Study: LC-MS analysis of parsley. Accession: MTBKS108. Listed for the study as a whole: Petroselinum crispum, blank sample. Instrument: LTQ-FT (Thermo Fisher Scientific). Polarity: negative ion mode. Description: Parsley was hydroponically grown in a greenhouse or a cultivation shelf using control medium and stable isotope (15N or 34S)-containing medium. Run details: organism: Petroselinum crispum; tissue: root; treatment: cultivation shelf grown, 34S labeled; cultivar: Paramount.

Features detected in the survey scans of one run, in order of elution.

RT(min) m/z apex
47.38 1297.8062 1.5e4
47.38 1189.7856 1.3e4
47.41 756.1727 6.0e4
47.41 1041.3273 4.7e4
47.41 995.2473 3.2e4
47.41 923.2992 2.5e4
47.41 523.1097 2.5e4
47.41 560.1411 2.4e4
47.41 1079.2596 2.1e4
47.41 1011.2680 2.0e4
47.44 494.0941 4.8e4
47.44 565.1718 4.8e4
47.44 1167.3220 2.5e4
47.44 690.9437 1.8e4
47.44 614.1749 1.8e4
47.44 904.2376 1.5e4
47.47 1111.2592 2.8e4
47.51 899.3208 6.4e4
47.51 1081.7513 2.6e4
47.51 627.1567 2.1e4
47.51 1195.4487 1.5e4
47.54 909.3201 5.0e4
47.54 540.1200 4.3e4
47.54 629.1724 2.6e4
47.54 635.1620 1.8e4
47.54 822.1937 1.7e4
47.54 1377.3780 1.4e4
47.57 575.2716 3.3e4
47.57 935.4356 2.7e4
47.57 733.1984 2.0e4
47.57 502.5032 1.2e4
47.60 1190.2725 5.4e4
47.60 1081.3590 4.8e4
47.60 1213.2933 2.9e4
47.60 1337.3791 2.3e4
47.60 993.2609 1.5e4
47.60 545.1305 1.4e4
47.60 467.2067 1.3e4
47.64 931.2165 3.7e4
47.64 1104.3054 3.3e4
47.64 883.2520 3.1e4
47.64 606.1420 2.9e4
47.64 1329.3010 2.7e4
47.64 743.2563 2.2e4
47.64 419.1924 1.7e4
47.64 989.7250 1.7e4
47.64 509.2241 1.4e4
47.68 972.1934 3.9e4
47.68 643.0974 2.9e4
47.68 1023.3362 2.4e4
47.68 749.0660 2.3e4
47.68 1033.2966 2.0e4
47.68 779.2295 1.9e4
47.68 633.1089 1.9e4
47.68 1358.8728 1.8e4
47.68 599.2148 1.6e4
47.68 623.1622 1.6e4
47.68 373.1864 1.5e4
47.68 627.1463 1.5e4
47.68 1345.8185 1.4e4
47.68 647.2922 1.4e4
47.68 822.7328 1.3e4
47.72 1295.2455 3.1e4
47.72 651.1300 1.8e4
47.72 1109.9139 1.8e4
47.72 1297.2753 1.5e4
47.72 1359.3751 1.4e4
47.72 713.1400 1.3e4
47.77 1065.3111 5.2e4
47.77 1430.3894 3.4e4
47.77 1104.8088 3.3e4
47.77 1326.7480 3.1e4
47.77 1001.1762 3.1e4
47.77 577.2872 2.4e4
47.77 417.1766 2.2e4
47.77 368.5032 2.1e4
47.77 1020.7473 2.0e4
47.77 605.1653 1.9e4
47.77 1429.3811 1.8e4
47.77 1327.2442 1.7e4
47.77 615.2304 1.5e4
47.77 717.1293 1.3e4
47.81 614.1612 4.2e4
47.81 690.9337 3.9e4
47.81 1255.3038 3.9e4
47.81 423.0770 2.9e4
47.81 511.1463 2.6e4
47.81 448.2631 1.8e4
47.81 1002.1777 1.8e4
47.81 1300.3601 1.5e4
47.85 1115.2904 5.9e4
47.85 1129.2341 4.4e4
47.85 129.8305 3.8e4
47.85 517.3489 2.6e4
47.85 1129.4196 2.5e4
47.85 1051.2395 2.5e4
47.85 181.0716 2.3e4
47.85 1073.2253 1.9e4
47.85 649.0829 1.7e4
47.85 648.9446 1.6e4
47.85 557.1298 1.6e4
47.85 649.2034 1.5e4
47.85 652.2790 1.3e4
47.88 1124.1289 6.6e4
47.88 610.5727 5.7e4
47.88 481.1371 5.4e4
47.88 675.7550 5.2e4
47.88 563.8372 5.2e4
47.88 1354.0165 4.0e4
47.88 613.6955 3.8e4
47.88 1343.9063 3.4e4
47.88 520.3403 2.6e4
47.88 1300.7364 2.3e4
47.88 520.0900 2.1e4
47.88 448.5424 2.0e4
47.88 974.2523 1.9e4
47.92 649.1597 7.2e4
47.92 974.1788 6.9e4
47.92 1120.6294 6.8e4
47.92 561.1999 6.6e4
47.92 677.0259 6.6e4
47.92 1127.6507 6.3e4
47.92 560.3263 5.9e4
47.92 1122.3765 5.4e4
47.92 649.1187 5.2e4
47.92 839.1744 4.3e4
47.92 1125.8870 4.3e4
47.92 483.0743 3.9e4
47.92 671.9704 3.9e4
47.92 649.1098 3.9e4
47.92 479.8542 3.8e4
47.92 1300.6300 3.5e4
47.92 502.5017 2.9e4
47.92 520.2153 2.8e4
47.92 482.4269 2.7e4
47.92 480.1743 2.6e4
47.92 345.4723 2.4e4
47.92 516.7301 2.3e4
47.92 480.8152 2.2e4
47.92 481.7811 2.2e4
47.92 1118.8879 2.2e4
47.92 520.9682 2.1e4
47.92 963.5443 1.9e4
47.92 649.0584 1.8e4
47.92 263.2173 1.8e4
47.92 649.1869 1.4e4
47.95 516.9776 7.3e4
47.95 747.0966 7.2e4
47.95 690.9396 5.4e4
47.95 614.1698 5.3e4
47.95 552.7558 4.4e4
47.95 1105.4832 3.6e4
47.95 789.6400 3.4e4
47.95 562.5157 3.2e4
47.95 1381.8403 3.0e4
47.95 649.1701 2.9e4
47.95 368.5067 2.8e4
47.95 975.1697 2.6e4
47.95 450.7893 2.3e4
47.95 564.2790 2.3e4
47.95 517.5970 2.2e4
47.95 325.1536 2.2e4
47.95 750.9935 2.1e4
47.95 921.2437 2.0e4
47.95 516.8535 2.0e4
47.95 481.4589 2.0e4
47.95 1299.3715 1.5e4
47.99 562.0763 7.6e4
47.99 1299.7327 4.4e4
47.99 480.4948 3.5e4
47.99 519.5895 3.3e4
47.99 1301.2096 3.0e4
47.99 841.1353 2.6e4
47.99 1299.3524 2.5e4
47.99 749.4297 2.1e4
47.99 649.1800 1.9e4
47.99 611.6101 1.9e4
48.02 959.6914 6.9e4
48.02 1299.6267 5.7e4
48.02 847.0736 4.6e4
48.02 518.8405 4.6e4
48.02 1050.2362 4.0e4
48.02 975.1839 4.0e4
48.02 615.7955 3.8e4
48.02 520.7168 3.1e4
48.02 502.5071 2.9e4
48.02 516.2361 2.6e4
48.02 449.9440 2.2e4
48.02 527.0773 2.2e4
48.06 846.0782 4.5e4
48.06 559.4556 3.5e4
48.06 675.2137 2.5e4
48.06 559.8904 2.2e4
48.06 1081.3056 2.1e4
48.06 975.6860 2.1e4
48.06 564.7215 2.0e4
48.06 745.5492 1.9e4
48.06 747.1193 1.5e4
48.06 653.0672 1.3e4
48.06 667.2592 1.2e4
